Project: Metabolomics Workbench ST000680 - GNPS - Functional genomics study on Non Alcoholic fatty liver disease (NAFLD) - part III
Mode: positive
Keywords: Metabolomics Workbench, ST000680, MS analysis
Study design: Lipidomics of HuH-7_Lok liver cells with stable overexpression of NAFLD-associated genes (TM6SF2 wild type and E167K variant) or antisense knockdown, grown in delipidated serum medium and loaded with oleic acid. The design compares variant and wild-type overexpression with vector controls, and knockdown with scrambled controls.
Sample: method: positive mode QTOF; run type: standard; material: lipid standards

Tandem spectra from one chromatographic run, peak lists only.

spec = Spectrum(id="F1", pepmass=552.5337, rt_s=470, peak_list={59.0657: 14, 264.2652: 550, 282.2772: 203, 496.2591: 20, 534.5120: 306, 534.5313: 160, 552.5295: 999})

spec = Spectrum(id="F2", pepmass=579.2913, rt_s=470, peak_list={301.1408: 999, 301.1797: 17, 527.8925: 22, 561.2403: 11, 579.2910: 279})

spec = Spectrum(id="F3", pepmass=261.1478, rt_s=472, peak_list={98.9772: 999, 99.9853: 46, 141.0382: 163, 158.9956: 345, 159.9977: 250, 160.0326: 289})

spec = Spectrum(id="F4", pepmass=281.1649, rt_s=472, peak_list={65.0435: 12, 66.0438: 11, 93.0362: 13, 121.0251: 37, 122.0306: 31, 123.0320: 33, 149.0223: 618, 150.0264: 833, 151.0278: 999, 205.0864: 24, 206.0906: 80, 207.0908: 205, 281.1642: 358})

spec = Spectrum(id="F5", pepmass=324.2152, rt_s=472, peak_list={74.1013: 23, 86.0969: 13, 88.1196: 19, 113.0612: 15, 139.0173: 24, 149.0213: 379, 170.1525: 27, 205.0864: 202, 279.1583: 604, 307.1777: 72, 307.2579: 48, 324.2153: 999})

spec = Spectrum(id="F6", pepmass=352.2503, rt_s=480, peak_list={74.0976: 999, 86.0933: 14, 121.0887: 16, 352.2452: 616})

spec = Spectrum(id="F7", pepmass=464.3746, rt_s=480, peak_list={74.0980: 643, 207.0268: 68, 281.0474: 159, 447.1201: 201, 464.3762: 999})

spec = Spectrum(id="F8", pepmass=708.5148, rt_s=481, peak_list={439.1915: 6, 439.2151: 17, 495.2658: 103, 495.2939: 12, 551.2975: 6, 551.3224: 71, 551.3518: 6, 551.3721: 13, 593.5132: 27, 593.5483: 20, 607.3511: 20, 607.3889: 191, 663.4484: 569, 708.5099: 999})

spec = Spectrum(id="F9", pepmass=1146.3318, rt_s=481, peak_list={221.0833: 12, 266.9984: 19, 281.0501: 49, 297.0820: 10, 341.0165: 52, 355.0690: 172, 371.1004: 166, 415.0351: 10, 429.0878: 154, 445.1184: 129, 503.1064: 55, 519.1367: 28, 577.1246: 16, 651.1453: 10, 889.2328: 9, 1095.2614: 14, 1111.2871: 177, 1146.3247: 999})

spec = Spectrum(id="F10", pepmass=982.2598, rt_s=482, peak_list={221.0845: 7, 266.9968: 8, 267.0056: 10, 281.0495: 42, 297.0830: 18, 341.0135: 29, 341.0288: 14, 355.0671: 128, 371.1003: 142, 429.0877: 87, 445.1201: 94, 503.1230: 13, 505.0891: 8, 519.1374: 12, 859.1259: 13, 922.0515: 12, 922.4244: 12, 982.2530: 999})

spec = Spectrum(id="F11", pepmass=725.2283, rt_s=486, peak_list={59.0592: 8, 59.0657: 34, 335.1302: 190, 413.2640: 44, 496.2649: 97, 552.3510: 26, 607.3921: 215, 609.4043: 81, 643.5411: 83, 662.8939: 28, 664.4279: 56, 664.4437: 246, 664.4654: 84, 664.9923: 28, 665.4481: 310, 665.4813: 190, 725.2232: 999})

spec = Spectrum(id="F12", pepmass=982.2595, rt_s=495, peak_list={223.0647: 10, 266.9995: 15, 281.0511: 37, 297.0813: 15, 341.0185: 44, 355.0688: 137, 371.1009: 157, 415.0398: 7, 429.0888: 73, 445.1196: 116, 503.1088: 16, 519.1430: 23, 521.1196: 5, 982.2585: 999})

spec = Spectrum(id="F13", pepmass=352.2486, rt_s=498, peak_list={74.0974: 999, 86.0930: 47, 88.1145: 34, 279.0796: 61, 335.2288: 122, 352.2476: 629})

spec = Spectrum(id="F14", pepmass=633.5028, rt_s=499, peak_list={616.4215: 19, 633.5035: 999})

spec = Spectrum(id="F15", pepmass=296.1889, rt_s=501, peak_list={121.0270: 28, 149.0227: 999, 205.0849: 226, 279.1602: 277})

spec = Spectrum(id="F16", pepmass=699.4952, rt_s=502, peak_list={120.9666: 6, 429.2426: 8, 447.2349: 9, 579.5374: 113, 601.5175: 177, 699.4903: 999})

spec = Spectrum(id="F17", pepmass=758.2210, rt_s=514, peak_list={147.0644: 13, 207.0316: 10, 221.0838: 23, 266.9971: 5, 281.0503: 118, 295.1030: 5, 326.9651: 10, 341.0172: 53, 355.0691: 38, 415.0368: 36, 429.0890: 67, 503.1067: 101, 755.8008: 5, 758.2221: 999})

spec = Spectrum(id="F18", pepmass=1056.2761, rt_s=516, peak_list={223.0622: 5, 266.9994: 14, 281.0505: 28, 297.0834: 11, 341.0161: 40, 355.0700: 124, 371.1016: 148, 415.0345: 6, 429.0887: 69, 445.1187: 104, 503.1043: 18, 519.1431: 20, 1056.2786: 999})

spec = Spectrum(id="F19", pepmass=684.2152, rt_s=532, peak_list={207.0292: 107, 221.0809: 119, 281.0498: 106, 295.1029: 69, 341.0150: 578, 355.0670: 384, 400.9751: 103, 429.0909: 999, 445.1094: 97, 489.0726: 76, 580.5308: 55, 599.1697: 56, 623.9996: 72, 648.2155: 58, 666.4713: 74, 666.4871: 67, 667.4458: 96, 667.4772: 141})

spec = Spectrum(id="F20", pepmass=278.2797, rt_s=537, peak_list={98.9759: 155, 121.0303: 26, 149.0225: 999, 152.1221: 26, 158.0123: 328, 158.9069: 12, 158.9941: 12, 169.0959: 19, 205.0857: 456, 218.0345: 33, 218.0764: 19, 237.0156: 11, 243.0803: 18, 243.1252: 26, 243.1576: 18, 261.1273: 11, 261.1431: 14, 261.2408: 19})

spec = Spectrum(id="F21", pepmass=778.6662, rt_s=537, peak_list={116.1426: 32, 193.0156: 40, 221.0460: 159, 237.0425: 33, 461.2991: 42, 473.3277: 233, 489.3249: 39, 491.3350: 46, 579.5249: 43, 713.5622: 52, 718.4650: 49, 725.6174: 56, 731.5800: 37, 743.6227: 895, 760.6641: 54, 761.6058: 41, 761.6412: 94, 778.6578: 999})

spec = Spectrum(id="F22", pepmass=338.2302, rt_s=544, peak_list={59.0623: 999, 60.0685: 95, 60.0819: 199, 69.0721: 41, 88.1098: 62, 111.1201: 52, 149.0251: 146, 255.1358: 111, 255.1854: 32, 256.2652: 80, 279.1514: 17, 279.1631: 33, 279.1808: 50, 303.3146: 173, 321.3133: 137})

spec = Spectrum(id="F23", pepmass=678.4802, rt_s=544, peak_list={88.1149: 9, 133.0885: 11, 147.0831: 15, 165.0890: 9, 177.1068: 6, 247.2030: 12, 247.2152: 23, 253.1355: 16, 291.2259: 54, 309.1820: 13, 335.2506: 22, 579.5287: 29, 580.4955: 23, 580.5421: 349, 661.4235: 23, 661.4513: 145, 678.4750: 999})

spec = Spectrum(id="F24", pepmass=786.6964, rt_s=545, peak_list={88.1116: 77, 120.9687: 14, 207.9975: 185, 253.2635: 10, 579.5149: 24, 579.5356: 65, 579.5693: 24, 601.5191: 46, 685.4186: 26, 699.4773: 54, 786.7001: 999})

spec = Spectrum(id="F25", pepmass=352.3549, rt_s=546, peak_list={74.0973: 628, 86.0934: 11, 88.1094: 9, 98.9742: 11, 102.1267: 9, 149.0236: 18, 279.0932: 42, 317.2055: 13, 335.2242: 17, 352.3558: 999})

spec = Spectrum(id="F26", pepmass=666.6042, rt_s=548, peak_list={88.1104: 41, 371.3172: 108, 388.3462: 50, 496.2784: 71, 497.2645: 53, 497.2849: 57, 498.2746: 129, 553.3302: 154, 554.3366: 120, 606.3541: 47, 610.3719: 67, 610.3984: 209, 648.5526: 65, 649.3958: 49, 649.5373: 98, 649.5663: 49, 649.6422: 65, 666.5956: 999})

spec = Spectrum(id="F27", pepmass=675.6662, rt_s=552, peak_list={360.3515: 254, 640.6281: 999, 658.6381: 34, 675.6656: 168})

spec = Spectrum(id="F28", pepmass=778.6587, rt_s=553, peak_list={193.0138: 22, 221.0471: 125, 237.0417: 31, 419.2444: 17, 461.2943: 49, 473.3297: 170, 489.3209: 25, 491.3402: 17, 680.6229: 27, 696.5967: 156, 701.5671: 28, 725.6123: 89, 731.5908: 24, 743.6184: 713, 760.6596: 22, 761.6140: 33, 761.6381: 60, 778.6597: 999})

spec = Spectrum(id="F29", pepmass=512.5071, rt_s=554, peak_list={88.1150: 5, 89.0595: 5, 133.0838: 16, 234.1281: 12, 256.2606: 61, 283.2583: 66, 283.2684: 14, 326.2219: 29, 327.1910: 29, 327.2073: 10, 351.1194: 5, 445.2072: 11, 477.2249: 6, 495.2379: 18, 495.3918: 108, 512.5054: 999})

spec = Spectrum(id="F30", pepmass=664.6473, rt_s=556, peak_list={360.3445: 11, 383.1357: 10, 384.1423: 17, 439.1999: 18, 440.1980: 14, 440.2166: 7, 495.2477: 6, 495.2671: 36, 496.2667: 88, 551.3286: 24, 552.3332: 107, 607.3814: 8, 607.4058: 6, 608.3923: 138, 646.6200: 6, 662.5306: 7, 664.6488: 999})

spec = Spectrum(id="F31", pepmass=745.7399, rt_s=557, peak_list={88.0720: 13, 88.0784: 32, 88.1142: 186, 680.6027: 59, 685.6141: 71, 745.7335: 999})

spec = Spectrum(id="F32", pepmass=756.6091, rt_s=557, peak_list={337.2418: 158, 355.2452: 10, 397.2913: 21, 416.3052: 7, 696.5878: 273, 754.2267: 14, 756.6046: 999})

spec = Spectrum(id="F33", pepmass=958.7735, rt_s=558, peak_list={301.1399: 221, 663.4573: 44, 679.6186: 12, 680.4849: 19, 680.6192: 999, 958.7742: 423})

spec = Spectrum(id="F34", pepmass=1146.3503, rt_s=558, peak_list={281.0529: 34, 355.0753: 58, 356.0743: 29, 357.0764: 77, 371.0881: 33, 372.0975: 30, 445.1103: 86, 446.1084: 32, 680.6175: 67, 1034.4236: 66, 1068.4958: 33, 1086.6182: 51, 1111.2874: 34, 1146.3536: 999})

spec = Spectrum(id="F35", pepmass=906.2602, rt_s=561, peak_list={147.0647: 6, 207.0313: 10, 221.0833: 31, 266.9985: 8, 281.0511: 36, 295.1031: 11, 341.0175: 46, 355.0699: 111, 369.1201: 5, 400.9846: 6, 415.0370: 10, 429.0886: 168, 503.1070: 16, 577.1263: 6, 651.1447: 6, 889.2361: 14, 903.3687: 6, 906.2600: 999})

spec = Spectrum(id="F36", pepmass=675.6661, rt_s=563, peak_list={360.3511: 145, 640.6288: 999, 658.6374: 26, 675.6649: 150})

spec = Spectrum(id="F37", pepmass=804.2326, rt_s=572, peak_list={223.0607: 128, 281.0505: 236, 297.0808: 139, 341.0166: 232, 355.0686: 719, 371.1013: 735, 413.2666: 657, 414.2676: 577, 429.0891: 221, 445.1222: 308, 499.6805: 553, 500.6854: 577, 501.6923: 273, 503.1092: 100, 519.1345: 110, 611.8755: 417, 612.8858: 247, 804.2362: 999})

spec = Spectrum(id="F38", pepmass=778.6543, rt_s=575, peak_list={116.1433: 16, 193.0137: 29, 209.0077: 16, 221.0475: 146, 237.0432: 35, 461.2912: 51, 473.3273: 185, 489.3393: 15, 491.3437: 28, 701.5593: 20, 713.5847: 34, 725.6016: 88, 725.6484: 16, 731.5894: 26, 743.6210: 859, 760.6480: 31, 761.6321: 158, 778.6566: 999})

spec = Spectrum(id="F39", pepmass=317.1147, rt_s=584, peak_list={98.9815: 16, 256.9680: 318, 256.9802: 51, 264.2435: 26, 317.1152: 999})

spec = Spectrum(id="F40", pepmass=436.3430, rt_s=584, peak_list={71.0908: 124, 149.0220: 389, 167.0311: 79, 217.0541: 72, 261.0491: 198, 350.9935: 92, 377.1124: 452, 377.1375: 71, 391.2781: 859, 436.3457: 999})

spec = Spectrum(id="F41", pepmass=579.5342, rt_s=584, peak_list={301.1407: 999, 579.5342: 175})

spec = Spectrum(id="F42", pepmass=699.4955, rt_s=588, peak_list={579.5338: 157, 601.5138: 199, 619.5091: 7, 699.4915: 999})

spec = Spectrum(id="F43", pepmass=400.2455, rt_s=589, peak_list={59.0657: 45, 88.1124: 999, 102.1277: 47, 256.9975: 56, 311.2828: 62, 327.0735: 63, 336.9695: 64, 339.8424: 43, 339.9491: 108, 339.9732: 86, 340.3578: 108, 341.0820: 43, 358.9453: 66, 359.1031: 66, 359.1526: 111, 382.3049: 69, 383.2368: 46, 383.3750: 206})

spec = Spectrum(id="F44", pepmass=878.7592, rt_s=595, peak_list={223.0621: 57, 281.0502: 137, 297.0857: 77, 341.0089: 40, 355.0695: 289, 355.0909: 64, 356.0668: 77, 371.1001: 223, 372.0947: 42, 429.0890: 141, 445.1046: 83, 445.1329: 66, 446.1242: 46, 503.1068: 67, 578.1317: 46, 860.6929: 56, 860.7281: 72, 878.7607: 999})

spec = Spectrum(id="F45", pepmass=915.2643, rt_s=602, peak_list={207.0311: 39, 221.0832: 19, 223.0638: 66, 248.9936: 7, 267.0002: 66, 281.0479: 189, 297.0815: 67, 341.0173: 160, 355.0703: 538, 371.1013: 546, 372.0957: 23, 415.0369: 22, 429.0894: 271, 445.1210: 291, 503.1057: 81, 519.1373: 26, 577.1226: 12, 915.2641: 999})

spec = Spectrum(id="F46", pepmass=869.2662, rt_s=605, peak_list={563.7963: 25, 564.8015: 294, 565.8065: 207, 566.8055: 16, 581.8417: 6, 596.8506: 24, 597.8586: 5, 612.8856: 163, 613.8935: 69, 804.5207: 5, 807.0007: 5, 809.1472: 5, 809.4443: 7, 852.0251: 5, 852.5649: 5, 866.4849: 5, 869.2596: 999})

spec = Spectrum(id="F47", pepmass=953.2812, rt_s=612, peak_list={88.1130: 139, 223.0657: 158, 266.9977: 217, 281.0506: 317, 297.0803: 183, 341.0221: 301, 355.0684: 999, 356.0583: 122, 371.1017: 781, 372.1027: 278, 429.0872: 377, 431.0723: 142, 445.1150: 424, 503.1022: 136, 846.5412: 430, 846.5754: 176, 876.5873: 247, 887.2435: 395})

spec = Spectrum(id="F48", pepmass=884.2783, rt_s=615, peak_list={578.8150: 36, 579.8280: 241, 580.8261: 205, 581.8304: 99, 581.8644: 18, 582.8314: 20, 610.8839: 10, 611.8759: 137, 612.8714: 58, 612.8937: 41, 613.8824: 36, 884.2798: 999})

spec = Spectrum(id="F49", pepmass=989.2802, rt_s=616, peak_list={207.0251: 72, 221.0848: 67, 223.0612: 35, 266.9992: 79, 281.0508: 181, 297.0782: 85, 341.0158: 198, 355.0675: 487, 371.0995: 420, 429.0910: 220, 445.1264: 204, 446.1228: 84, 503.1084: 129, 519.1340: 112, 825.0029: 38, 910.9480: 40, 929.5051: 63, 989.2805: 999})

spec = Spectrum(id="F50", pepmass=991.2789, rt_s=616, peak_list={281.0490: 103, 283.0548: 42, 341.0193: 83, 355.0712: 183, 356.0740: 88, 357.0621: 92, 371.1017: 225, 372.1063: 132, 373.1028: 92, 429.0876: 115, 430.0875: 50, 431.0863: 57, 445.1263: 120, 446.1272: 62, 447.1111: 45, 447.1284: 39, 906.2679: 76, 991.2842: 999})

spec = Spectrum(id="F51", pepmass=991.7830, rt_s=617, peak_list={268.0003: 64, 281.0596: 57, 342.0172: 69, 355.0676: 140, 356.0728: 137, 357.0683: 76, 371.1050: 104, 372.1008: 79, 373.0942: 78, 430.0935: 81, 431.0928: 79, 445.1154: 78, 446.1250: 147, 447.1235: 75, 907.2775: 59, 931.6300: 81, 933.6427: 48, 991.7738: 999})

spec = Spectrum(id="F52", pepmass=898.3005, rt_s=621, peak_list={575.5090: 22, 593.8386: 120, 593.8820: 15, 594.8475: 150, 595.8461: 86, 596.8489: 39, 596.8739: 25, 597.8459: 24, 597.8677: 12, 601.5142: 13, 608.8587: 13, 609.8672: 92, 610.8683: 66, 611.8663: 40, 612.9052: 19, 613.8783: 14, 627.5616: 11, 898.2984: 999})

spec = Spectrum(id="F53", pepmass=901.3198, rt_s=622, peak_list={595.8497: 17, 596.8583: 260, 597.8605: 151, 598.8564: 7, 611.8662: 6, 612.8868: 135, 613.8903: 84, 901.3130: 999})

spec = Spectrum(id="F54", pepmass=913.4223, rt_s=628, peak_list={607.8477: 92, 608.8594: 841, 609.8661: 999, 610.8728: 869, 611.8786: 555, 612.8854: 344, 613.8870: 156, 614.8948: 21})

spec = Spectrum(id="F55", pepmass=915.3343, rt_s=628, peak_list={609.8646: 56, 610.8722: 471, 611.8798: 493, 612.8853: 323, 613.8909: 131, 614.8986: 21, 912.4055: 11, 915.3328: 999})

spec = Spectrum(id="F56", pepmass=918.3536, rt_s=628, peak_list={611.8894: 23, 612.8852: 234, 613.8901: 883, 614.8973: 240, 615.8964: 18, 915.4160: 24, 918.3487: 999})

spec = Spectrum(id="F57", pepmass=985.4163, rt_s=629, peak_list={88.1143: 67, 89.1120: 7, 925.2986: 75, 985.4120: 999})

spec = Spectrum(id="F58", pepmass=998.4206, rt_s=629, peak_list={100.1080: 82, 100.1145: 54, 102.1248: 82, 281.0539: 46, 445.1057: 115, 612.8789: 403, 916.2490: 164, 916.2844: 205, 938.6299: 166, 998.4152: 999})

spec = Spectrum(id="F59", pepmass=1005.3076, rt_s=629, peak_list={920.2745: 235, 923.3049: 999, 923.3556: 82, 961.3049: 137})

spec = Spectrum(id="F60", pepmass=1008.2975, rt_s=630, peak_list={844.2020: 47, 922.3236: 74, 923.2520: 24, 923.2821: 209, 923.3190: 530, 923.3641: 74, 964.2632: 63, 1008.2906: 999})

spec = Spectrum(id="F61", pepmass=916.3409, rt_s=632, peak_list={610.8729: 35, 611.8784: 391, 612.8854: 352, 613.8903: 134, 614.8965: 13, 913.4114: 5, 916.3399: 999})

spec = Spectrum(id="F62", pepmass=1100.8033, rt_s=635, peak_list={266.9915: 149, 281.0479: 249, 297.0839: 197, 341.0271: 147, 355.0728: 999, 356.0727: 377, 371.0982: 703, 371.1211: 187, 372.0977: 242, 372.1097: 198, 429.0876: 614, 430.0926: 237, 445.1198: 794, 446.1267: 169, 503.1021: 179, 881.7440: 271, 1040.9315: 147, 1047.7413: 148})

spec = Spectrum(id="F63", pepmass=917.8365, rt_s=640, peak_list={59.0622: 30, 575.3696: 30, 603.4084: 26, 603.5436: 45, 611.8716: 27, 611.8938: 27, 612.8820: 633, 613.8940: 999, 614.9020: 61, 617.5668: 47, 822.4839: 53, 827.6618: 141, 857.7037: 63, 857.7309: 54, 882.5690: 31, 899.7186: 70, 899.7583: 100, 917.8231: 993})

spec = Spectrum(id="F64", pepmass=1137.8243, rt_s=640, peak_list={266.9955: 98, 281.0408: 91, 297.0757: 65, 341.0105: 215, 355.0678: 491, 356.0626: 50, 356.0767: 95, 371.1086: 267, 372.0936: 145, 429.0746: 54, 429.0980: 186, 445.1211: 435, 446.1381: 63, 503.1079: 156, 859.7506: 60, 1000.8088: 47, 1059.7402: 146, 1137.8094: 999})

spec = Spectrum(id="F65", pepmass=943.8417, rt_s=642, peak_list={59.0602: 6, 59.0661: 36, 553.3992: 26, 640.9241: 38, 642.9427: 9, 821.8458: 32, 926.5887: 45, 943.8368: 999})

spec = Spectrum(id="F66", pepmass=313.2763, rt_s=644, peak_list={65.0397: 38, 91.0538: 806, 105.0267: 41, 147.1232: 36, 149.0232: 999, 205.0863: 364, 222.1300: 29, 230.9928: 30, 231.0572: 43, 239.0723: 81, 253.0162: 31, 269.0352: 109, 271.9500: 61, 276.9552: 42, 281.2505: 38, 296.1971: 68, 296.2268: 49, 313.2763: 195})

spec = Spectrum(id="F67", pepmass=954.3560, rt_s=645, peak_list={603.5328: 36, 623.2995: 10, 644.9215: 10, 655.5656: 43, 665.9097: 8, 803.4748: 8, 846.5573: 11, 847.5414: 22, 847.5801: 11, 877.5939: 9, 894.4601: 10, 907.6093: 9, 924.3798: 9, 937.7010: 22, 937.8121: 9, 937.8418: 26, 937.8611: 7, 954.3591: 999})

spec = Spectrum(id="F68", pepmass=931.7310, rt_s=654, peak_list={602.5322: 5, 604.5405: 21, 631.5569: 7, 631.5736: 7, 632.5708: 22, 658.5930: 10, 871.7713: 261, 872.7745: 80, 873.7796: 154, 873.8276: 19, 928.7764: 5, 931.7291: 999})

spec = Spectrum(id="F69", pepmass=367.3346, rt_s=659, peak_list={88.1126: 999, 89.1158: 332, 322.3078: 18, 367.3370: 188})

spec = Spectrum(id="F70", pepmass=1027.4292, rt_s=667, peak_list={225.1945: 14, 509.8486: 14, 534.8482: 14, 616.9266: 19, 633.9312: 111, 634.9355: 848, 635.9443: 130, 636.9647: 23, 759.0004: 16, 760.0151: 129, 761.0247: 26, 902.3551: 33, 1027.4331: 999})

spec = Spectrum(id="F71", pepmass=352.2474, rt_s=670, peak_list={74.0973: 999, 86.0945: 16, 149.0195: 11, 269.1024: 29, 279.0868: 30, 279.1676: 15, 291.9622: 15, 311.0352: 21, 335.2277: 38, 335.2936: 16, 352.2483: 656})

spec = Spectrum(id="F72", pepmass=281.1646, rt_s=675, peak_list={57.0713: 10, 93.0340: 12, 121.0271: 33, 122.0311: 31, 123.0325: 25, 149.0219: 576, 150.0257: 833, 151.0275: 999, 205.0854: 44, 206.0873: 96, 207.0911: 251, 281.1644: 325})

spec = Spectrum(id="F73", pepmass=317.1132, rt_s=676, peak_list={197.0554: 24, 256.9671: 28, 282.2541: 29, 300.2599: 30, 317.1163: 999})

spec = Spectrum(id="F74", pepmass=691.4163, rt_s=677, peak_list={301.1405: 300, 413.2660: 999, 691.4158: 333})
